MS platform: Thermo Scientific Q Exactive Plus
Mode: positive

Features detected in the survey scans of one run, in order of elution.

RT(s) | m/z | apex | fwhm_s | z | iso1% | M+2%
822 | 600.4303 | 7.0e5 | 4 | 1 | 32 | -
822 | 177.1634 | 4.7e5 | 3 | - | - | -
823 | 679.4584 | 2.3e6 | 3 | 1 | 39 | -
823 | 657.4767 | 1.6e6 | 3 | 1 | 42 | -
823 | 716.5138 | 1.2e6 | 7 | 1 | 44 | -
824 | 499.3713 | 1.5e6 | 7 | 2 | 43 | -
824 | 512.3781 | 1.4e6 | 6 | - | - | -
824 | 556.4042 | 9.2e5 | 6 | 1 | 26 | -
824 | 788.5706 | 8.0e5 | 6 | 1 | 46 | -
824 | 572.3992 | 5.0e5 | 5 | 2 | 56 | -
825 | 635.4325 | 3.6e6 | 3 | 1 | 34 | -
825 | 613.4507 | 3.3e6 | 3 | 1 | 27 | -
825 | 477.3572 | 1.3e6 | 6 | 2 | 40 | -
825 | 500.3591 | 1.3e6 | 3 | 2 | 48 | -
825 | 550.3859 | 6.0e5 | 6 | 2 | 51 | -
825 | 519.7011 | 4.8e5 | 5 | 3 | 73 | -
826 | 279.1586 | 3.4e6 | 4 | 1 | 19 | -
826 | 149.0231 | 2.3e6 | 3 | - | - | -
826 | 478.3467 | 2.0e6 | 3 | 2 | 51 | -
826 | 269.2470 | 7.4e5 | 4 | - | - | -
826 | 528.3730 | 6.7e5 | 5 | 2 | 57 | -
826 | 607.3796 | 6.1e5 | 3 | - | - | -
826 | 301.1405 | 5.1e5 | 3 | - | - | -
826 | 205.0856 | 5.0e5 | 4 | - | - | -
826 | 314.2683 | 4.9e5 | 4 | - | - | -
826 | 319.2238 | 4.5e5 | 6 | - | - | -
827 | 862.6072 | 5.5e5 | 7 | 1 | 39 | -
827 | 485.3545 | 5.4e5 | 4 | - | - | -
828 | 456.3340 | 3.5e6 | 4 | 2 | 56 | -
828 | 791.1561 | 1.6e6 | 3 | - | - | -
828 | 297.2419 | 1.6e6 | 6 | 1 | 19 | -
828 | 228.2318 | 1.2e6 | 3 | - | - | -
828 | 290.1627 | 7.4e5 | 3 | - | - | -
828 | 506.3598 | 6.7e5 | 5 | 2 | 70 | -
829 | 672.4870 | 1.9e6 | 3 | 1 | 32 | -
829 | 672.4520 | 1.1e6 | 4 | 1 | 31 | -
829 | 425.8076 | 8.2e5 | 3 | - | - | -
829 | 704.4955 | 7.4e5 | 6 | 2 | 65 | -
829 | 484.3472 | 5.1e5 | 5 | - | - | -
829 | 526.4303 | 1.9e6 | 2 | - | - | -
829 | 336.2737 | 1.5e6 | 3 | - | - | -
829 | 341.2293 | 1.2e6 | 4 | - | - | -
829 | 371.2761 | 9.6e5 | 4 | - | - | -
829 | 519.3280 | 8.2e5 | 3 | - | - | -
829 | 279.2315 | 5.8e5 | 6 | - | - | -
829 | 682.4825 | 5.8e5 | 7 | 2 | 59 | -
830 | 380.2998 | 2.8e6 | 4 | 1 | 23 | -
830 | 628.4617 | 2.8e6 | 3 | 1 | 38 | -
830 | 806.5815 | 2.5e6 | 3 | 1 | 47 | -
830 | 412.3078 | 1.6e6 | 3 | 2 | 49 | -
830 | 385.2553 | 1.6e6 | 3 | - | - | -
830 | 403.7950 | 1.0e6 | 3 | - | - | -
830 | 290.2684 | 7.8e5 | 3 | - | - | -
830 | 363.2735 | 6.0e5 | 3 | - | - | -
830 | 414.7862 | 5.2e5 | 3 | - | - | -
831 | 468.3519 | 3.3e6 | 5 | 1 | 25 | -
831 | 326.1961 | 2.6e6 | 2 | - | - | -
831 | 512.3778 | 2.4e6 | 5 | 1 | 20 | -
831 | 303.1802 | 1.4e6 | 2 | - | - | -
831 | 89.0584 | 1.4e6 | 6 | - | - | -
831 | 475.3019 | 1.2e6 | 2 | - | - | -
831 | 429.2818 | 1.1e6 | 5 | - | - | -
831 | 600.4305 | 1.0e6 | 5 | - | - | -
831 | 767.5103 | 6.5e5 | 3 | - | - | -
831 | 344.2791 | 5.7e5 | 9 | - | - | -
831 | 510.3641 | 4.5e5 | 4 | - | - | -
832 | 424.3258 | 3.2e6 | 5 | 1 | 26 | -
832 | 760.5398 | 2.7e6 | 6 | 1 | 45 | -
832 | 556.4045 | 1.4e6 | 5 | 1 | 36 | -
832 | 85.1000 | 1.3e6 | 5 | - | - | -
832 | 660.4690 | 8.9e5 | 5 | 2 | 100 | -
832 | 538.5181 | 5.8e5 | 27 | 1 | 36 | -
832 | 459.3452 | 1.6e6 | 2 | - | - | -
832 | 723.4843 | 1.6e6 | 3 | - | - | -
832 | 89.0599 | 1.0e6 | 5 | - | - | -
832 | 424.3622 | 9.7e5 | 2 | - | - | -
832 | 431.2761 | 7.7e5 | 3 | - | - | -
832 | 102.5851 | 7.5e5 | 2 | - | - | -
832 | 551.3932 | 6.1e5 | 3 | - | - | -
832 | 473.3074 | 4.4e5 | 7 | - | - | -
833 | 679.4585 | 3.0e6 | 2 | 1 | 38 | -
833 | 657.4763 | 1.4e6 | 2 | - | - | -
833 | 638.4568 | 1.2e6 | 5 | 2 | 48 | -
833 | 435.8091 | 8.5e5 | 7 | 2 | 32 | -
833 | 853.5831 | 4.5e5 | 10 | - | - | -
833 | 689.4719 | 4.4e5 | 2 | - | - | -
834 | 848.6282 | 2.7e6 | 8 | 1 | 50 | -
834 | 394.3518 | 2.2e6 | 3 | 1 | 21 | -
834 | 424.8180 | 1.7e6 | 6 | 2 | 39 | -
834 | 529.3807 | 1.3e6 | 3 | - | - | -
834 | 632.3988 | 1.2e6 | 3 | - | - | -
835 | 588.3723 | 2.0e6 | 2 | - | - | -
835 | 613.4509 | 2.0e6 | 3 | - | - | -
835 | 776.5709 | 1.7e6 | 7 | - | - | -
835 | 619.3982 | 1.6e6 | 3 | - | - | -
835 | 616.4429 | 1.1e6 | 7 | 2 | 49 | -
835 | 433.3310 | 5.8e5 | 6 | 2 | 63 | -
835 | 416.8063 | 4.8e5 | 9 | - | - | -
836 | 507.3678 | 3.1e6 | 3 | 2 | 51 | -
836 | 569.4248 | 2.8e6 | 4 | - | - | -
836 | 396.2188 | 2.2e6 | 5 | 1 | 22 | 29
836 | 501.3384 | 1.6e6 | 3 | - | - | -
836 | 524.3697 | 1.3e6 | 5 | - | - | -
836 | 165.1119 | 1.2e6 | 3 | - | - | -
836 | 686.4670 | 1.1e6 | 5 | 1 | 36 | -
836 | 195.1739 | 9.2e5 | 3 | - | - | -
836 | 389.2657 | 5.9e5 | 4 | - | - | -
836 | 109.1009 | 4.4e5 | 3 | - | - | -
836 | 247.2416 | 2.8e6 | 3 | - | - | -
836 | 601.5387 | 2.4e6 | 3 | - | - | -
836 | 544.3463 | 2.3e6 | 3 | 1 | 27 | -
836 | 655.4575 | 1.8e6 | 3 | 1 | 49 | 26
836 | 213.1844 | 1.5e6 | 3 | - | - | -
836 | 227.2002 | 1.2e6 | 3 | - | - | -
836 | 199.1689 | 1.2e6 | 3 | - | - | -
836 | 181.1583 | 9.4e5 | 3 | - | - | -
836 | 185.1533 | 8.6e5 | 3 | - | - | -
836 | 476.8415 | 8.0e5 | 3 | - | - | -
836 | 171.1377 | 7.8e5 | 3 | - | - | -
836 | 167.1428 | 7.5e5 | 3 | - | - | -
836 | 153.1271 | 7.3e5 | 3 | - | - | -
836 | 163.1478 | 6.0e5 | 3 | - | - | -
836 | 135.1165 | 5.8e5 | 3 | - | - | -
836 | 139.1114 | 5.8e5 | 5 | - | - | -
837 | 732.5450 | 3.2e6 | 8 | 1 | 36 | -
837 | 457.3123 | 2.6e6 | 3 | - | - | -
837 | 700.4457 | 9.0e5 | 3 | 1 | 35 | -
837 | 705.4010 | 6.3e5 | 3 | - | - | -
837 | 758.5239 | 5.1e5 | 5 | - | - | -
837 | 324.6763 | 4.8e5 | 3 | - | - | -
838 | 500.3206 | 2.7e6 | 3 | 1 | 26 | -
838 | 526.4300 | 1.3e6 | 3 | - | - | -
838 | 594.4310 | 8.7e5 | 8 | 2 | 85 | -
839 | 482.4036 | 2.5e6 | 4 | - | - | -
839 | 454.8283 | 1.6e6 | 3 | 2 | 64 | -
839 | 908.6492 | 1.1e6 | 3 | - | - | -
839 | 465.8195 | 8.8e5 | 4 | - | - | -
839 | 97.4232 | 6.6e5 | 9 | - | - | -
839 | 727.4686 | 5.9e5 | 5 | - | - | -
839 | 417.3354 | 5.3e5 | 4 | - | - | -
839 | 413.2864 | 3.7e6 | 3 | - | - | -
839 | 394.3517 | 2.2e6 | 3 | - | - | -
839 | 432.8147 | 2.2e6 | 3 | 2 | 49 | -
839 | 165.1118 | 1.6e6 | 3 | - | - | -
839 | 85.1000 | 1.6e6 | 4 | - | - | -
839 | 572.4170 | 1.3e6 | 7 | 2 | 58 | -
839 | 85.1015 | 1.3e6 | 5 | - | - | -
839 | 774.5554 | 1.2e6 | 5 | 1 | 37 | -
839 | 720.4502 | 7.9e5 | 4 | - | - | -
839 | 348.2891 | 7.7e5 | 3 | - | - | -
839 | 110.5215 | 7.4e5 | 8 | - | - | -
839 | 391.3043 | 7.3e5 | 2 | - | - | -
839 | 568.3992 | 7.0e5 | 4 | 3 | 74 | -
839 | 97.4242 | 6.6e5 | 5 | - | - | -
839 | 431.2761 | 5.1e5 | 4 | - | - | -
839 | 553.2793 | 4.8e5 | 6 | - | - | -
839 | 601.4201 | 4.5e5 | 5 | 2 | 54 | -
840 | 864.6229 | 2.9e6 | 3 | 1 | 44 | 18
840 | 443.8064 | 1.8e6 | 3 | 2 | 44 | -
840 | 550.4040 | 1.6e6 | 5 | 2 | 67 | -
840 | 528.3911 | 1.4e6 | 6 | 2 | 61 | -
840 | 846.6125 | 8.3e5 | 6 | 1 | 41 | -
840 | 423.8102 | 5.9e5 | 5 | - | - | -
841 | 346.2712 | 3.3e6 | 3 | 1 | 20 | -
841 | 456.2947 | 2.2e6 | 3 | 1 | 33 | -
841 | 482.3230 | 1.9e6 | 4 | - | - | -
841 | 676.4254 | 1.2e6 | 3 | 1 | 50 | -
841 | 579.4065 | 7.1e5 | 5 | 2 | 47 | -
841 | 825.5529 | 5.3e5 | 3 | - | - | -
841 | 702.4972 | 5.0e5 | 7 | - | - | -
841 | 432.3234 | 4.4e5 | 7 | - | - | -
841 | 746.5239 | 4.4e5 | 3 | - | - | -
842 | 421.7934 | 2.3e6 | 3 | - | - | -
842 | 410.8025 | 2.3e6 | 5 | 2 | 38 | -
842 | 283.2240 | 1.5e6 | 3 | - | - | -
842 | 369.2607 | 1.4e6 | 3 | - | - | -
842 | 261.2421 | 1.1e6 | 7 | - | - | -
842 | 402.2894 | 5.6e5 | 3 | - | - | -
843 | 632.3993 | 1.7e6 | 4 | 1 | 39 | -
843 | 506.3782 | 1.2e6 | 8 | 2 | 56 | -
843 | 228.2320 | 1.1e6 | 3 | - | - | -
843 | 388.7896 | 1.0e6 | 3 | - | - | -
843 | 399.3252 | 7.7e5 | 3 | - | - | -
843 | 730.4933 | 7.2e5 | 5 | 1 | 39 | -
843 | 658.4724 | 6.3e5 | 6 | 1 | 41 | -
843 | 462.3343 | 5.0e5 | 3 | - | - | -
843 | 512.3785 | 4.8e5 | 6 | - | - | -
843 | 557.3955 | 4.6e5 | 5 | - | - | -
843 | 781.5266 | 9.2e5 | 4 | 1 | 41 | -
843 | 564.2945 | 7.0e5 | 2 | - | - | -
843 | 380.2763 | 6.8e5 | 3 | - | - | -
843 | 535.3808 | 5.3e5 | 5 | 2 | 65 | -
844 | 320.2792 | 3.1e6 | 3 | - | - | -
844 | 316.2844 | 2.0e6 | 3 | - | - | -
844 | 218.1188 | 1.6e6 | 3 | - | - | -
844 | 263.2368 | 1.3e6 | 3 | - | - | -
844 | 394.2034 | 1.3e6 | 4 | - | - | -
844 | 605.4223 | 1.1e6 | 5 | - | - | -
844 | 614.4462 | 8.9e5 | 5 | 1 | 34 | -
844 | 440.3214 | 7.5e5 | 3 | - | - | -
